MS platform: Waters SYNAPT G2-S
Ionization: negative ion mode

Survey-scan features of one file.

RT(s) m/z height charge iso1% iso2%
340 254.140 2.3e3 - - -
340 513.072 2.3e3 1 24 -
340 175.025 1.4e3 - - -
340 541.069 1.1e3 - - -
340 252.043 9.0e2 - - -
340 299.187 8.2e2 - - -
340 433.116 3.5e2 - - -
341 383.045 2.9e3 1 22 8
341 431.229 2.0e3 - - -
341 415.189 1.0e3 1 33 -
341 373.187 7.0e2 - - -
341 261.008 5.9e2 - - -
341 445.079 4.6e2 - - -
341 111.008 4.2e2 - - -
341 569.100 3.7e2 - - -
342 547.078 3.1e3 - - -
342 373.130 2.9e3 - - -
342 221.080 2.8e3 - - -
342 285.041 2.4e3 - - -
342 507.152 2.1e3 - - -
342 401.146 2.0e3 1 23 -
342 281.140 1.8e3 - - -
342 273.077 1.4e3 - - -
342 471.091 1.3e3 - - -
342 397.061 1.0e3 - - -
342 232.995 9.8e2 - - -
342 445.246 9.7e2 - - -
342 269.044 8.4e2 - - -
342 509.041 8.1e2 - - -
342 337.094 6.5e2 - - -
342 297.171 6.1e2 - - -
342 436.165 5.7e2 - - -
342 363.182 3.7e2 - - -
343 285.134 4.0e3 - - -
343 855.373 2.5e3 - - -
343 241.145 1.5e3 - - -
343 479.104 1.3e3 - - -
343 427.162 1.2e3 - - -
343 269.140 9.8e2 - - -
343 385.151 9.2e2 - - -
343 413.056 5.1e2 - - -
343 435.131 3.8e2 - - -
344 841.408 3.8e3 - - -
344 463.126 3.3e3 - - -
344 676.340 1.0e3 - - -
344 197.118 9.8e2 - - -
344 288.127 8.0e2 - - -
344 266.102 8.0e2 - - -
344 284.151 7.9e2 - - -
344 428.138 3.4e2 - - -
346 387.167 5.4e3 1 19 -
346 371.135 1.9e3 1 15 -
346 318.064 1.8e3 - - -
346 364.999 1.4e3 1 20 -
346 287.107 1.2e3 1 23 -
346 473.110 1.1e3 - - -
346 419.221 6.9e2 - - -
346 256.158 5.1e2 - - -
346 361.225 4.6e2 - - -
346 315.182 4.5e2 - - -
346 298.039 3.9e2 - - -
346 395.080 3.8e2 - - -
346 555.050 3.5e2 - - -
347 443.195 2.2e3 - - -
347 301.074 4.7e2 - - -
347 621.112 4.1e2 - - -
347 428.142 3.4e2 - - -
348 257.082 4.7e3 - - -
348 359.172 3.6e3 - - -
348 363.167 2.6e3 - - -
348 373.151 2.5e3 - - -
348 429.214 2.5e3 1 31 -
348 358.134 2.4e3 1 37 -
348 376.145 8.7e2 - - -
348 193.036 8.6e2 - - -
348 452.959 8.6e2 - - -
348 243.124 7.1e2 - - -
348 393.160 5.0e2 - - -
348 555.099 4.5e2 - - -
348 377.148 3.7e2 - - -
349 287.187 5.2e3 1 12 -
349 271.155 1.7e3 1 21 -
349 255.160 1.2e3 - - -
349 301.147 9.9e2 - - -
349 225.150 9.5e2 - - -
349 285.172 6.7e2 - - -
349 267.136 6.6e2 - - -
349 423.167 6.5e2 - - -
349 481.173 3.9e2 - - -
350 459.235 4.3e3 1 20 -
350 391.198 4.0e3 - - -
350 229.018 1.4e3 - - -
350 238.108 1.1e3 - - -
350 677.306 9.4e2 - - -
350 253.145 7.2e2 - - -
350 266.141 5.2e2 - - -
350 208.098 4.7e2 - - -
350 573.129 4.2e2 - - -
351 553.104 3.9e3 1 30 -
351 432.226 3.3e3 - - -
351 429.179 1.6e3 1 23 -
351 267.124 8.4e2 - - -
351 514.076 7.8e2 - - -
351 539.180 5.7e2 - - -
351 339.048 4.7e2 - - -
351 252.043 4.5e2 - - -
352 563.273 4.7e3 - - -
352 269.176 4.1e3 - - -
352 441.181 4.0e3 - - -
352 157.123 3.7e3 - - -
352 199.007 2.8e3 1 10 -
352 245.140 2.7e3 - - -
352 431.229 2.6e3 - - -
352 321.063 2.6e3 - - -
352 239.070 2.1e3 - - -
352 287.150 2.0e3 - - -
352 183.103 1.8e3 - - -
352 525.156 1.5e3 - - -
352 477.142 1.5e3 - - -
352 463.165 1.3e3 - - -
352 447.198 1.2e3 - - -
352 285.066 9.0e2 - - -
352 301.166 9.0e2 - - -
352 343.044 8.6e2 - - -
352 405.075 8.4e2 - - -
352 301.039 8.3e2 - - -
352 379.177 6.5e2 - - -
352 162.023 6.4e2 - - -
352 283.155 4.9e2 - - -
352 195.047 4.2e2 - - -
352 555.047 3.4e2 - - -
353 283.062 6.0e3 - - -
353 676.339 4.2e3 1 36 -
353 303.145 2.3e3 - - -
353 354.990 2.0e3 1 17 -
353 417.214 1.3e3 - - -
353 268.039 1.2e3 - - -
353 475.090 9.4e2 - - -
353 495.226 7.7e2 - - -
353 418.213 6.8e2 - - -
353 330.138 6.8e2 - - -
353 119.050 6.7e2 - - -
353 405.179 5.9e2 - - -
353 359.018 5.8e2 - - -
353 397.149 5.5e2 - - -
353 284.035 5.1e2 - - -
353 292.123 5.1e2 - - -
353 137.060 4.5e2 - - -
353 225.055 3.6e2 - - -
354 420.231 5.5e3 1 15 -
354 269.046 4.4e3 1 16 -
354 801.338 1.8e3 1 52 -
354 268.156 1.7e3 - - -
354 449.110 1.3e3 1 26 -
354 403.198 1.3e3 - - -
354 558.138 7.0e2 - - -
354 361.202 6.9e2 - - -
354 340.037 6.6e2 - - -
354 381.156 6.6e2 - - -
354 242.997 5.0e2 - - -
354 541.031 4.2e2 - - -
354 295.155 3.6e2 - - -
354 399.166 3.4e2 - - -
355 407.176 5.0e3 - - -
355 445.210 4.3e3 - - -
355 217.018 3.1e3 1 13 -
355 389.183 3.1e3 - - -
355 353.104 2.8e3 - - -
355 445.246 2.8e3 - - -
355 427.162 2.4e3 - - -
355 284.151 1.9e3 - - -
355 227.129 1.9e3 - - -
355 363.203 1.4e3 - - -
355 333.158 1.1e3 - - -
355 185.118 9.2e2 - - -
355 486.182 8.7e2 - - -
355 392.173 7.5e2 - - -
355 543.052 6.1e2 - - -
355 477.178 3.6e2 - - -
356 563.273 3.9e3 - - -
356 320.151 3.6e3 - - -
356 663.337 1.3e3 - - -
356 407.009 1.1e3 - - -
356 425.183 9.2e2 - - -
356 589.114 8.4e2 - - -
356 291.091 7.5e2 - - -
356 385.151 6.0e2 - - -
356 389.210 5.4e2 - - -
356 365.033 5.2e2 - - -
356 116.928 4.5e2 - - -
356 365.164 3.8e2 - - -
356 201.133 3.8e2 - - -
358 771.163 6.2e3 - - -
358 113.024 3.8e3 - - -
358 303.218 2.5e3 - - -
358 557.135 2.3e3 - - -
358 332.155 2.0e3 - - -
358 413.182 1.4e3 - - -
358 508.224 1.3e3 - - -
358 345.156 1.3e3 - - -
